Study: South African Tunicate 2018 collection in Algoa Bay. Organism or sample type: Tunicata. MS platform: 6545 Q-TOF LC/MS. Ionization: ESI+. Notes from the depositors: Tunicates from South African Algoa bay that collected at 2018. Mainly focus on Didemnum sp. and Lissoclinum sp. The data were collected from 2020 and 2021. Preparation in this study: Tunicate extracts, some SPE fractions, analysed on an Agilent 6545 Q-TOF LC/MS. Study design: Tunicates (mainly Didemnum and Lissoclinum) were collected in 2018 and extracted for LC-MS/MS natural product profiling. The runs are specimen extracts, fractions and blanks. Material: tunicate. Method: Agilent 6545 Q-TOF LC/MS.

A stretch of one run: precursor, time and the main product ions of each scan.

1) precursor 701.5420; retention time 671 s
Peak: 225.0591 / 2
Peak: 292.7704 / 2
Peak: 297.0760 / 2
Peak: 357.0641 / 2
Peak: 371.1033 / 3
Peak: 372.1029 / 5
Peak: 374.0955 / 2
Peak: 389.2761 / 10
Peak: 390.2806 / 6
Peak: 416.0372 / 2
Peak: 446.1155 / 3
Peak: 532.3640 / 3
Peak: 657.4839 / 2
Peak: 701.5430 / 100

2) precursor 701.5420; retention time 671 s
Peak: 73.0466 / 5
Peak: 107.0330 / 5
Peak: 222.0819 / 3
Peak: 266.9974 / 4
Peak: 282.0443 / 3
Peak: 283.0476 / 5
Peak: 345.1988 / 3
Peak: 389.2778 / 100
Peak: 390.2819 / 16
Peak: 391.2814 / 9
Peak: 458.3593 / 3
Peak: 532.3495 / 3
Peak: 687.4594 / 2
Peak: 701.5421 / 93

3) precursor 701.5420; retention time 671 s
Peak: 73.0462 / 44
Peak: 95.0845 / 11
Peak: 140.0033 / 9
Peak: 143.0842 / 7
Peak: 170.0957 / 4
Peak: 251.0419 / 8
Peak: 267.9962 / 4
Peak: 282.0566 / 13
Peak: 298.8773 / 21
Peak: 341.0319 / 4
Peak: 343.0119 / 15
Peak: 389.2786 / 100
Peak: 390.2783 / 93
Peak: 391.2853 / 27

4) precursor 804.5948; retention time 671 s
Peak: 95.0097 / 56
Peak: 112.0092 / 44
Peak: 113.0179 / 36
Peak: 141.0532 / 48
Peak: 142.9338 / 32
Peak: 185.0402 / 34
Peak: 202.0451 / 23
Peak: 212.1523 / 33
Peak: 260.0465 / 50
Peak: 376.3276 / 20
Peak: 377.3152 / 31
Peak: 493.2559 / 31
Peak: 643.5441 / 18
Peak: 804.5999 / 100

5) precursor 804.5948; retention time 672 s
Peak: 113.0206 / 3
Peak: 376.3228 / 3
Peak: 393.2199 / 3
Peak: 406.3299 / 2
Peak: 448.3654 / 3
Peak: 449.2759 / 1
Peak: 450.3110 / 3
Peak: 481.2928 / 2
Peak: 529.2230 / 4
Peak: 534.4462 / 3
Peak: 548.4624 / 3
Peak: 584.3939 / 2
Peak: 712.5754 / 4
Peak: 804.5943 / 100

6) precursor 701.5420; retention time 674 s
Peak: 96.0876 / 7
Peak: 223.0620 / 7
Peak: 281.0536 / 3
Peak: 348.3226 / 4
Peak: 356.2180 / 5
Peak: 389.2760 / 100
Peak: 390.2791 / 36
Peak: 391.2862 / 5
Peak: 407.2776 / 3
Peak: 646.5020 / 5
Peak: 655.5025 / 4
Peak: 657.5226 / 3
Peak: 685.5540 / 7
Peak: 701.5433 / 45

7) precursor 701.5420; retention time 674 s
Peak: 57.0711 / 2
Peak: 89.0592 / 5
Peak: 131.0779 / 12
Peak: 149.0421 / 6
Peak: 237.0419 / 8
Peak: 255.1742 / 4
Peak: 389.2755 / 100
Peak: 390.2769 / 13
Peak: 391.2812 / 14
Peak: 407.2859 / 8
Peak: 614.4493 / 3
Peak: 670.5318 / 7
Peak: 701.5478 / 4

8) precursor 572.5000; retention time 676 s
Peak: 87.0447 / 2
Peak: 105.0430 / 2
Peak: 331.2337 / 3
Peak: 341.2249 / 4
Peak: 371.1635 / 4
Peak: 394.3651 / 2
Peak: 485.2892 / 6
Peak: 572.4994 / 100

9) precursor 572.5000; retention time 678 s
Peak: 119.0848 / 5
Peak: 125.1297 / 40
Peak: 158.1090 / 27
Peak: 243.2790 / 9
Peak: 455.3271 / 40
Peak: 515.3500 / 7
Peak: 557.3851 / 31
Peak: 572.5024 / 100

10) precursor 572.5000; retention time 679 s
Peak: 503.3900 / 1
Peak: 554.5002 / 1
Peak: 572.5004 / 100

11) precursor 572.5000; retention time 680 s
Peak: 89.0625 / 1
Peak: 177.0900 / 2
Peak: 197.1320 / 1
Peak: 199.1491 / 1
Peak: 212.1488 / 1
Peak: 279.2273 / 1
Peak: 326.3006 / 2
Peak: 361.3347 / 1
Peak: 467.1956 / 2
Peak: 503.4125 / 1
Peak: 558.5285 / 1
Peak: 572.5000 / 100

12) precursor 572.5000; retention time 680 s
Peak: 57.0707 / 13
Peak: 60.0447 / 41
Peak: 83.0485 / 17
Peak: 125.0444 / 28
Peak: 257.2249 / 12
Peak: 455.3287 / 14
Peak: 572.5004 / 100

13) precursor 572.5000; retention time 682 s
Peak: 133.0996 / 4
Peak: 197.1298 / 16
Peak: 237.1661 / 4
Peak: 249.1623 / 11
Peak: 311.1740 / 6
Peak: 372.2256 / 3
Peak: 403.2329 / 4
Peak: 572.4986 / 100

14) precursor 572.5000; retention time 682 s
Peak: 412.3140 / 66
Peak: 455.3360 / 62
Peak: 456.3347 / 22
Peak: 471.3296 / 100
Peak: 473.3515 / 40
Peak: 532.4101 / 24

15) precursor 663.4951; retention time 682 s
Peak: 245.2283 / 3
Peak: 326.1770 / 2
Peak: 365.2031 / 12
Peak: 409.2704 / 2
Peak: 489.3510 / 10
Peak: 502.2777 / 8
Peak: 508.4126 / 3
Peak: 550.3305 / 3
Peak: 603.5051 / 4
Peak: 620.4832 / 2
Peak: 663.4946 / 100

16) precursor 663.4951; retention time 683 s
Peak: 241.1992 / 3
Peak: 283.1683 / 15
Peak: 294.2265 / 13
Peak: 311.2980 / 2
Peak: 365.2157 / 4
Peak: 407.2744 / 6
Peak: 414.2825 / 12
Peak: 475.3403 / 15
Peak: 476.3359 / 13
Peak: 544.3921 / 15
Peak: 663.4965 / 100

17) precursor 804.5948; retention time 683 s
Peak: 82.0386 / 51
Peak: 245.1145 / 19
Peak: 418.2546 / 15
Peak: 451.1441 / 12
Peak: 456.2871 / 29
Peak: 477.3100 / 100
Peak: 482.3149 / 3
Peak: 526.4172 / 31
Peak: 708.4797 / 8
Peak: 742.5911 / 28
Peak: 774.5698 / 16
Peak: 776.5925 / 39
Peak: 788.5883 / 7

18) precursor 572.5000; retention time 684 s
Peak: 105.0400 / 23
Peak: 141.1123 / 41
Peak: 147.0801 / 20
Peak: 158.9626 / 16
Peak: 174.9362 / 48
Peak: 555.4682 / 23
Peak: 572.5007 / 100

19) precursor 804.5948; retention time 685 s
Peak: 57.0325 / 22
Peak: 60.0449 / 17
Peak: 283.2600 / 2
Peak: 359.1718 / 5
Peak: 377.3156 / 11
Peak: 538.2342 / 13
Peak: 589.3978 / 7
Peak: 677.5079 / 4
Peak: 714.0773 / 3
Peak: 717.5360 / 5
Peak: 782.4520 / 3
Peak: 787.5868 / 4
Peak: 789.6624 / 3
Peak: 804.5941 / 100

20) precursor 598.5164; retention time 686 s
Peak: 66.0074 / 2
Peak: 71.0866 / 4
Peak: 133.1033 / 6
Peak: 137.1348 / 2
Peak: 201.1594 / 6
Peak: 276.1812 / 2
Peak: 304.2087 / 1
Peak: 333.2808 / 2
Peak: 374.3376 / 3
Peak: 415.2599 / 4
Peak: 581.5054 / 1
Peak: 584.5507 / 1
Peak: 598.5159 / 100

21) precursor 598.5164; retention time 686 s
Peak: 61.0488 / 14
Peak: 85.1002 / 9
Peak: 95.0844 / 22
Peak: 133.0847 / 12
Peak: 143.0834 / 9
Peak: 171.1132 / 9
Peak: 231.1763 / 7
Peak: 242.2024 / 8
Peak: 297.3301 / 23
Peak: 541.2424 / 3
Peak: 581.9999 / 3
Peak: 598.5184 / 100

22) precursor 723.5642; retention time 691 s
Peak: 167.0638 / 3
Peak: 247.2411 / 3
Peak: 247.2627 / 1
Peak: 408.1884 / 1
Peak: 514.3959 / 2
Peak: 519.3846 / 1
Peak: 642.9716 / 1
Peak: 677.4717 / 4
Peak: 677.5421 / 2
Peak: 680.4944 / 1
Peak: 697.5159 / 2
Peak: 707.5706 / 1
Peak: 723.5634 / 100

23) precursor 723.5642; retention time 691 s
Peak: 158.1187 / 12
Peak: 257.1898 / 5
Peak: 319.2703 / 2
Peak: 327.2196 / 4
Peak: 373.2354 / 13
Peak: 415.2932 / 3
Peak: 417.3098 / 68
Peak: 418.3137 / 22
Peak: 470.1288 / 2
Peak: 723.5621 / 100

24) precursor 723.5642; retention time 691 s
Peak: 86.0590 / 16
Peak: 99.1143 / 8
Peak: 131.0833 / 27
Peak: 137.1066 / 17
Peak: 211.0607 / 13
Peak: 249.1181 / 16
Peak: 295.2390 / 29
Peak: 417.3074 / 100
Peak: 418.3121 / 53
Peak: 419.3082 / 28
Peak: 694.3806 / 10
Peak: 696.5453 / 4
Peak: 723.5600 / 23

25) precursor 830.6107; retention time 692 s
Peak: 118.0782 / 1
Peak: 282.1887 / 1
Peak: 533.3429 / 3
Peak: 705.4491 / 1
Peak: 721.8351 / 1
Peak: 763.4889 / 3
Peak: 830.6105 / 100

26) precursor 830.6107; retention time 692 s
Peak: 113.0208 / 2
Peak: 126.0283 / 5
Peak: 271.1162 / 4
Peak: 377.2274 / 2
Peak: 404.3485 / 4
Peak: 416.3578 / 2
Peak: 418.3676 / 6
Peak: 478.2708 / 3
Peak: 625.5792 / 3
Peak: 651.5421 / 3
Peak: 667.4504 / 2
Peak: 691.5129 / 2
Peak: 745.7182 / 2
Peak: 830.6085 / 100

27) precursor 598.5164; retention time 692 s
Peak: 598.5161 / 100
Peak: 598.8095 / 1

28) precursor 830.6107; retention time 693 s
Peak: 418.3616 / 3
Peak: 478.2893 / 2
Peak: 764.5251 / 2
Peak: 786.9009 / 1
Peak: 830.6096 / 100

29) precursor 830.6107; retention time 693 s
Peak: 68.9956 / 2
Peak: 100.0745 / 4
Peak: 157.0452 / 2
Peak: 203.0526 / 3
Peak: 298.0951 / 4
Peak: 418.3653 / 4
Peak: 420.3708 / 7
Peak: 562.4003 / 2
Peak: 613.5178 / 2
Peak: 644.4913 / 1
Peak: 734.3511 / 1
Peak: 734.5630 / 1
Peak: 804.8857 / 1
Peak: 830.6088 / 100

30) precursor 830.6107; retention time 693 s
Peak: 66.0082 / 18
Peak: 83.0109 / 12
Peak: 84.0171 / 16
Peak: 107.0830 / 11
Peak: 167.0318 / 12
Peak: 185.0397 / 26
Peak: 223.1053 / 9
Peak: 298.1242 / 15
Peak: 317.1395 / 24
Peak: 418.3636 / 31
Peak: 478.2777 / 22
Peak: 479.2773 / 22
Peak: 651.4622 / 9
Peak: 830.6086 / 100

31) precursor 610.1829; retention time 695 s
Peak: 73.0466 / 100
Peak: 74.0502 / 12
Peak: 147.0656 / 37
Peak: 221.0844 / 46
Peak: 223.0818 / 10
Peak: 266.9985 / 34
Peak: 267.9973 / 24
Peak: 281.0500 / 36
Peak: 282.0508 / 12
Peak: 326.9622 / 12
Peak: 355.0695 / 24
Peak: 356.0706 / 8
Peak: 400.9828 / 12
Peak: 401.9848 / 12

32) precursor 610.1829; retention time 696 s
Peak: 221.0832 / 65
Peak: 222.0825 / 28
Peak: 281.0490 / 47
Peak: 282.0518 / 12
Peak: 284.0445 / 6
Peak: 295.1021 / 12
Peak: 355.0692 / 100
Peak: 356.0692 / 75
Peak: 357.0699 / 23
Peak: 358.0668 / 15
Peak: 401.9829 / 10
Peak: 415.0362 / 15
Peak: 579.1249 / 6
Peak: 610.1839 / 11

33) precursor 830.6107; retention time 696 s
Peak: 90.9771 / 2
Peak: 157.0976 / 2
Peak: 185.0437 / 3
Peak: 519.2543 / 1
Peak: 521.1437 / 1
Peak: 677.3714 / 2
Peak: 678.5024 / 1
Peak: 678.5295 / 1
Peak: 715.4873 / 1
Peak: 747.5844 / 1
Peak: 830.6089 / 100

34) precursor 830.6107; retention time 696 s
Peak: 95.0095 / 44
Peak: 96.0174 / 51
Peak: 112.0495 / 27
Peak: 126.0260 / 30
Peak: 146.0923 / 29
Peak: 185.0421 / 79
Peak: 204.0501 / 46
Peak: 316.1366 / 23
Peak: 418.3633 / 46
Peak: 419.3664 / 35
Peak: 420.3680 / 23
Peak: 478.2769 / 90
Peak: 492.3655 / 22
Peak: 830.6080 / 100

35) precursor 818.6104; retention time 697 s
Peak: 563.0762 / 1
Peak: 751.3906 / 1
Peak: 818.6113 / 100

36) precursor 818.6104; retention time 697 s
Peak: 114.0540 / 2
Peak: 185.0397 / 1
Peak: 295.0904 / 1
Peak: 298.0943 / 1
Peak: 316.1334 / 1
Peak: 390.3329 / 1
Peak: 404.3488 / 1
Peak: 583.3608 / 1
Peak: 656.5544 / 1
Peak: 699.5615 / 1
Peak: 761.5056 / 2
Peak: 776.5248 / 1
Peak: 801.6033 / 1
Peak: 818.6104 / 100

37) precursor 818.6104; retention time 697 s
Peak: 67.0554 / 5
Peak: 113.0204 / 14
Peak: 138.0277 / 6
Peak: 172.0824 / 6
Peak: 185.0420 / 19
Peak: 390.3313 / 21
Peak: 404.3487 / 20
Peak: 405.3520 / 19
Peak: 480.2920 / 25
Peak: 481.3006 / 8
Peak: 636.4438 / 12
Peak: 638.5511 / 8
Peak: 656.5642 / 7
Peak: 818.6097 / 100

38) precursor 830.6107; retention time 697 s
Peak: 175.8915 / 6
Peak: 246.0896 / 4
Peak: 668.5569 / 2
Peak: 747.5036 / 2
Peak: 829.0365 / 1
Peak: 830.6110 / 100

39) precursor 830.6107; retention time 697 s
Peak: 98.0340 / 26
Peak: 105.0671 / 26
Peak: 122.0539 / 18
Peak: 185.0403 / 28
Peak: 260.0866 / 24
Peak: 329.2390 / 12
Peak: 365.2034 / 23
Peak: 404.3472 / 14
Peak: 418.3671 / 100
Peak: 419.3622 / 12
Peak: 420.3648 / 19
Peak: 448.3338 / 13
Peak: 510.3064 / 24
Peak: 830.6084 / 65

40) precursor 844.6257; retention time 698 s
Peak: 801.5416 / 3
Peak: 844.6304 / 100

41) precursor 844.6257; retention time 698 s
Peak: 96.0790 / 3
Peak: 349.8282 / 2
Peak: 418.3597 / 13
Peak: 475.2432 / 6
Peak: 682.5659 / 3
Peak: 709.3775 / 1
Peak: 715.4271 / 13
Peak: 794.8362 / 4
Peak: 801.5362 / 4
Peak: 830.6535 / 6
Peak: 844.6237 / 100

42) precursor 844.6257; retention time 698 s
Peak: 98.0579 / 52
Peak: 113.0179 / 46
Peak: 187.0437 / 36
Peak: 207.0998 / 64
Peak: 277.1356 / 53
Peak: 339.2122 / 76
Peak: 343.1462 / 36
Peak: 416.3525 / 75
Peak: 521.3229 / 46
Peak: 522.2743 / 35
Peak: 708.3640 / 48
Peak: 711.5370 / 35
Peak: 801.5489 / 34
Peak: 844.6193 / 100

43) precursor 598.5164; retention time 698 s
Peak: 204.0137 / 4
Peak: 598.5136 / 100

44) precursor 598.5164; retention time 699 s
Peak: 598.5155 / 100
Peak: 598.6407 / 3

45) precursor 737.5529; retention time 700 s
Peak: 191.2217 / 3
Peak: 395.3310 / 1
Peak: 399.2317 / 3
Peak: 577.8660 / 1
Peak: 664.4642 / 1
Peak: 737.5502 / 100

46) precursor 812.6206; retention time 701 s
Peak: 464.9078 / 1
Peak: 519.3811 / 8
Peak: 663.3232 / 3
Peak: 701.4675 / 2
Peak: 752.6467 / 2
Peak: 810.3533 / 3
Peak: 812.6177 / 100

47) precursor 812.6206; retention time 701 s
Peak: 461.3472 / 4
Peak: 490.3560 / 2
Peak: 516.2992 / 11
Peak: 576.3967 / 3
Peak: 632.5576 / 3
Peak: 691.5899 / 9
Peak: 701.4543 / 12
Peak: 719.4481 / 2
Peak: 812.6220 / 100

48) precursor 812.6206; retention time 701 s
Peak: 157.0454 / 21
Peak: 386.1000 / 19
Peak: 502.3302 / 29
Peak: 512.3959 / 9
Peak: 570.4621 / 39
Peak: 633.3602 / 18
Peak: 650.5652 / 33
Peak: 651.5710 / 47
Peak: 742.5378 / 21
Peak: 777.4958 / 22
Peak: 812.6130 / 100

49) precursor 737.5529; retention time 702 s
Peak: 275.2117 / 6
Peak: 297.1460 / 15
Peak: 466.3336 / 8
Peak: 560.3922 / 4
Peak: 672.2020 / 5
Peak: 681.5563 / 1
Peak: 735.3994 / 2
Peak: 737.5580 / 100

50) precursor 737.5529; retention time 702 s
Peak: 79.0518 / 10
Peak: 289.1742 / 2
Peak: 339.2827 / 5
Peak: 377.2214 / 6
Peak: 431.3388 / 2
Peak: 446.3653 / 5
Peak: 456.0353 / 4
Peak: 461.3204 / 12
Peak: 547.4075 / 3
Peak: 563.4293 / 6
Peak: 575.5082 / 3
Peak: 692.4786 / 3
Peak: 719.4956 / 5
Peak: 737.5517 / 100

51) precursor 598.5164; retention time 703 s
Peak: 550.5106 / 1
Peak: 598.5168 / 100

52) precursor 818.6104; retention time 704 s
Peak: 404.3524 / 1
Peak: 435.2534 / 1
Peak: 658.2271 / 1
Peak: 773.6709 / 1
Peak: 818.6092 / 100

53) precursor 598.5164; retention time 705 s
Peak: 55.0545 / 8
Peak: 66.0067 / 5
Peak: 124.0381 / 10
Peak: 133.0849 / 7
Peak: 138.0498 / 15
Peak: 148.1232 / 15
Peak: 185.1275 / 5
Peak: 197.1294 / 10
Peak: 264.1874 / 10
Peak: 276.2345 / 8
Peak: 332.2842 / 1
Peak: 531.3682 / 1
Peak: 598.5195 / 100

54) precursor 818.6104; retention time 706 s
Peak: 152.0430 / 2
Peak: 185.0450 / 2
Peak: 315.1248 / 1
Peak: 336.2600 / 1
Peak: 404.3495 / 3
Peak: 405.3483 / 2
Peak: 464.2834 / 3
Peak: 481.3194 / 1
Peak: 488.3387 / 1
Peak: 508.2748 / 2
Peak: 656.5468 / 2
Peak: 734.5015 / 1
Peak: 775.5209 / 1
Peak: 818.6118 / 100

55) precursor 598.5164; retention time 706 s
Peak: 366.2740 / 1
Peak: 415.2522 / 1
Peak: 416.2612 / 5
Peak: 419.3317 / 1
Peak: 598.5157 / 100

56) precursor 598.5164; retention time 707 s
Peak: 83.0355 / 6
Peak: 85.1000 / 30
Peak: 208.1251 / 3
Peak: 274.1983 / 20
Peak: 598.5135 / 100

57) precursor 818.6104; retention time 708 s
Peak: 404.3446 / 1
Peak: 422.2845 / 1
Peak: 564.4312 / 1
Peak: 665.4589 / 1
Peak: 674.4996 / 3
Peak: 680.3404 / 1
Peak: 708.4370 / 1
Peak: 775.5181 / 1
Peak: 818.6118 / 100

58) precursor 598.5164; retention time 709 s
Peak: 133.0843 / 5
Peak: 136.9897 / 2
Peak: 175.1133 / 6
Peak: 531.3209 / 2
Peak: 598.5163 / 100

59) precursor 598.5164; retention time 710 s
Peak: 245.0614 / 2
Peak: 513.2384 / 1
Peak: 598.5178 / 100

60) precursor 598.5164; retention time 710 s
Peak: 125.0431 / 29
Peak: 531.2485 / 12
Peak: 598.5155 / 100

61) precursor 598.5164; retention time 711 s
Peak: 60.0444 / 2
Peak: 129.0512 / 2
Peak: 349.2390 / 2
Peak: 598.5165 / 100

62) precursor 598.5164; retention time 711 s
Peak: 149.0922 / 3
Peak: 208.1291 / 12
Peak: 223.1637 / 8
Peak: 261.2019 / 11
Peak: 375.3009 / 29
Peak: 430.1847 / 16
Peak: 598.5145 / 100

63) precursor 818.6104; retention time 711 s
Peak: 95.0110 / 27
Peak: 97.0282 / 15
Peak: 117.0686 / 19
Peak: 125.0430 / 18
Peak: 155.0787 / 11
Peak: 167.0284 / 15
Peak: 185.0384 / 18
Peak: 255.1317 / 10
Peak: 404.3464 / 44
Peak: 480.2921 / 41
Peak: 531.3614 / 15
Peak: 717.5554 / 11
Peak: 772.5887 / 12
Peak: 818.6066 / 100

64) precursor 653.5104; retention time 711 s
Peak: 197.0839 / 3
Peak: 289.1778 / 1
Peak: 316.2850 / 4
Peak: 653.5093 / 100

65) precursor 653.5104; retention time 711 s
Peak: 65.9981 / 20
Peak: 71.0844 / 29
Peak: 121.0978 / 28
Peak: 186.1901 / 6
Peak: 198.2235 / 15
Peak: 263.2541 / 8
Peak: 414.3620 / 6
Peak: 517.3888 / 8
Peak: 596.5085 / 2
Peak: 653.5091 / 100

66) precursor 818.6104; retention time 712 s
Peak: 107.0836 / 3
Peak: 285.2168 / 2
Peak: 619.4374 / 2
Peak: 627.3295 / 1
Peak: 668.5967 / 3
Peak: 672.4875 / 1
Peak: 686.4273 / 3
Peak: 818.6111 / 100

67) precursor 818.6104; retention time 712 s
Peak: 113.0185 / 2
Peak: 118.0633 / 2
Peak: 203.0520 / 2
Peak: 280.2618 / 2
Peak: 345.2759 / 3
Peak: 405.2449 / 2
Peak: 405.3514 / 2
Peak: 449.2611 / 2
Peak: 505.3375 / 1
Peak: 581.3650 / 1
Peak: 641.5471 / 2
Peak: 653.4117 / 2
Peak: 763.3716 / 2
Peak: 818.6089 / 100

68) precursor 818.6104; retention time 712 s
Peak: 113.0192 / 11
Peak: 123.0311 / 4
Peak: 185.0447 / 5
Peak: 203.0520 / 7
Peak: 211.0975 / 3
Peak: 404.3477 / 24
Peak: 405.3586 / 7
Peak: 464.2708 / 4
Peak: 474.4031 / 3
Peak: 480.2910 / 4
Peak: 490.2481 / 7
Peak: 508.2906 / 9
Peak: 639.5456 / 4
Peak: 818.6059 / 100

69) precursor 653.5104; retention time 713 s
Peak: 262.2527 / 2
Peak: 272.2581 / 4
Peak: 308.1617 / 1
Peak: 369.2849 / 1
Peak: 373.2263 / 3
Peak: 653.5105 / 100

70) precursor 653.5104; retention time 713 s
Peak: 96.0822 / 23
Peak: 132.0777 / 100
Peak: 132.1028 / 5
Peak: 159.0815 / 41
Peak: 254.0971 / 61

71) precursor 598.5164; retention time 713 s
Peak: 113.0980 / 6
Peak: 133.0861 / 1
Peak: 205.1071 / 1
Peak: 300.2397 / 1
Peak: 564.4291 / 1
Peak: 598.5166 / 100

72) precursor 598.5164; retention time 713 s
Peak: 57.0705 / 41
Peak: 91.0552 / 100
Peak: 91.0948 / 2
Peak: 318.1311 / 28

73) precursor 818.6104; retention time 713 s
Peak: 469.3605 / 1
Peak: 490.3846 / 2
Peak: 503.3351 / 1
Peak: 675.5196 / 2
Peak: 741.5727 / 1
Peak: 774.5313 / 2
Peak: 775.6410 / 1
Peak: 818.6099 / 100

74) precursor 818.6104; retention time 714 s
Peak: 64.9767 / 6
Peak: 107.0835 / 6
Peak: 225.1621 / 4
Peak: 367.1372 / 7
Peak: 373.2756 / 3
Peak: 383.3396 / 3
Peak: 480.2883 / 5
Peak: 483.3501 / 2
Peak: 537.2807 / 7
Peak: 562.3837 / 4
Peak: 563.3498 / 2
Peak: 655.5458 / 3
Peak: 743.4120 / 4
Peak: 818.6117 / 100

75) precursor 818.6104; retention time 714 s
Peak: 53.0019 / 16
Peak: 96.0167 / 19
Peak: 126.0284 / 39
Peak: 185.0405 / 24
Peak: 202.0435 / 13
Peak: 203.0509 / 19
Peak: 333.1655 / 36
Peak: 404.3506 / 24
Peak: 480.2942 / 11
Peak: 492.3577 / 22
Peak: 565.3297 / 26
Peak: 638.5486 / 18
Peak: 658.5645 / 13
Peak: 818.6104 / 100

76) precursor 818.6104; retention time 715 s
Peak: 141.0376 / 2
Peak: 250.1783 / 1
Peak: 297.0989 / 1
Peak: 330.2072 / 3
Peak: 448.2673 / 2
Peak: 506.4274 / 1
Peak: 522.3392 / 1
Peak: 632.4916 / 2
Peak: 639.7077 / 1
Peak: 644.5508 / 2
Peak: 656.5516 / 1
Peak: 706.4894 / 2
Peak: 818.6102 / 100

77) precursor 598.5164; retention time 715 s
Peak: 81.0688 / 34
Peak: 89.0601 / 100
Peak: 133.0852 / 41
Peak: 181.0995 / 18
Peak: 274.2448 / 23
Peak: 288.2689 / 4
Peak: 306.2732 / 12
Peak: 360.2085 / 51
Peak: 403.3322 / 19
Peak: 450.4700 / 5
Peak: 598.5198 / 27

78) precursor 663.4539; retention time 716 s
Peak: 57.0704 / 31
Peak: 327.0756 / 14
Peak: 328.0745 / 3
Peak: 383.1406 / 30
Peak: 384.1442 / 6
Peak: 439.2028 / 89
Peak: 440.2060 / 25
Peak: 441.2084 / 4
Peak: 495.2666 / 100
Peak: 496.2690 / 47
Peak: 497.2719 / 6
Peak: 551.3289 / 25
Peak: 552.3312 / 14
Peak: 553.3317 / 3

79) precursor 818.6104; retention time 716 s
Peak: 258.0663 / 1
Peak: 423.2722 / 3
Peak: 505.3498 / 8
Peak: 665.4315 / 1
Peak: 675.4906 / 3
Peak: 818.6097 / 100

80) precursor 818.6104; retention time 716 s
Peak: 117.0885 / 4
Peak: 133.0878 / 8
Peak: 194.0526 / 6
Peak: 240.2316 / 5
Peak: 367.2109 / 3
Peak: 483.3381 / 2
Peak: 519.2939 / 2
Peak: 537.2834 / 3
Peak: 566.3614 / 3
Peak: 654.4697 / 1
Peak: 729.6128 / 3
Peak: 763.5358 / 1
Peak: 788.6118 / 2
Peak: 818.6093 / 100

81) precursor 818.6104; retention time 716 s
Peak: 96.0181 / 13
Peak: 114.0386 / 16
Peak: 185.0407 / 55
Peak: 243.0623 / 8
Peak: 245.1476 / 9
Peak: 404.3432 / 15
Peak: 404.3991 / 7
Peak: 405.3500 / 8
Peak: 480.2943 / 21
Peak: 481.2943 / 13
Peak: 494.3115 / 9
Peak: 495.3141 / 10
Peak: 640.5437 / 10
Peak: 818.6113 / 100

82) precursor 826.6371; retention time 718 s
Peak: 222.1160 / 13
Peak: 382.1968 / 5
Peak: 562.4247 / 3
Peak: 598.4872 / 3
Peak: 691.3517 / 9
Peak: 718.5891 / 4
Peak: 782.4990 / 4
Peak: 826.6350 / 100

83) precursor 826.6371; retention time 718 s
Peak: 216.1666 / 8
Peak: 273.1783 / 6
Peak: 277.1535 / 4
Peak: 364.2269 / 12
Peak: 409.2690 / 6
Peak: 588.4224 / 6
Peak: 794.5233 / 11
Peak: 798.5927 / 18
Peak: 811.5189 / 6
Peak: 826.6336 / 100

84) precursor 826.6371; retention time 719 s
Peak: 127.0721 / 15
Peak: 249.1459 / 16
Peak: 331.1703 / 13
Peak: 336.1283 / 28
Peak: 421.2664 / 36
Peak: 475.2989 / 38
Peak: 504.2635 / 12
Peak: 513.3261 / 51
Peak: 528.0654 / 20
Peak: 617.5204 / 18
Peak: 665.5902 / 34
Peak: 734.7001 / 19
Peak: 811.5883 / 16
Peak: 826.6384 / 100

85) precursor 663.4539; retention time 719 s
Peak: 57.0707 / 80
Peak: 119.0817 / 21
Peak: 142.9373 / 14
Peak: 237.0653 / 30
Peak: 283.1144 / 16
Peak: 327.0105 / 19
Peak: 327.0765 / 100
Peak: 329.0796 / 15
Peak: 383.0820 / 18
Peak: 383.1404 / 50
Peak: 384.1448 / 37
Peak: 440.2062 / 32
Peak: 467.4600 / 12
Peak: 663.4594 / 12

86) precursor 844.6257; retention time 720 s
Peak: 409.2704 / 2
Peak: 433.2356 / 4
Peak: 842.8186 / 2
Peak: 844.6249 / 100

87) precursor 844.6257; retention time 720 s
Peak: 185.0399 / 4
Peak: 197.0966 / 8
Peak: 207.0988 / 6
Peak: 218.1980 / 8
Peak: 422.2148 / 2
Peak: 568.2593 / 5
Peak: 689.7364 / 1
Peak: 732.4742 / 2
Peak: 773.6512 / 1
Peak: 790.5770 / 1
Peak: 800.6072 / 1
Peak: 827.5555 / 2
Peak: 844.6256 / 100

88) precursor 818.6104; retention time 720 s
Peak: 257.2473 / 4
Peak: 506.4078 / 6
Peak: 516.4157 / 1
Peak: 548.3772 / 3
Peak: 654.5250 / 4
Peak: 657.4957 / 2
Peak: 662.4682 / 5
Peak: 712.5367 / 1
Peak: 803.1268 / 1
Peak: 818.6130 / 100

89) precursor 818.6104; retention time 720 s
Peak: 206.1484 / 9
Peak: 244.8806 / 2
Peak: 285.1640 / 2
Peak: 324.1065 / 4
Peak: 447.2482 / 11
Peak: 481.2928 / 3
Peak: 538.4178 / 11
Peak: 594.4395 / 1
Peak: 638.5566 / 3
Peak: 648.3854 / 4
Peak: 805.5704 / 1
Peak: 818.6069 / 100

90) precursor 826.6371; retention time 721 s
Peak: 363.2583 / 2
Peak: 491.1959 / 2
Peak: 583.4604 / 1
Peak: 594.3366 / 3
Peak: 664.6052 / 2
Peak: 697.2358 / 2
Peak: 741.5509 / 4
Peak: 751.4279 / 1
Peak: 826.6353 / 100

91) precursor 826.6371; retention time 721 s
Peak: 197.2224 / 4
Peak: 254.9838 / 6
Peak: 344.1404 / 9
Peak: 361.2699 / 4
Peak: 381.1922 / 5
Peak: 394.2884 / 2
Peak: 601.4365 / 2
Peak: 660.5466 / 2
Peak: 691.3530 / 2
Peak: 693.5381 / 5
Peak: 743.4098 / 2
Peak: 797.4944 / 2
Peak: 826.6382 / 100
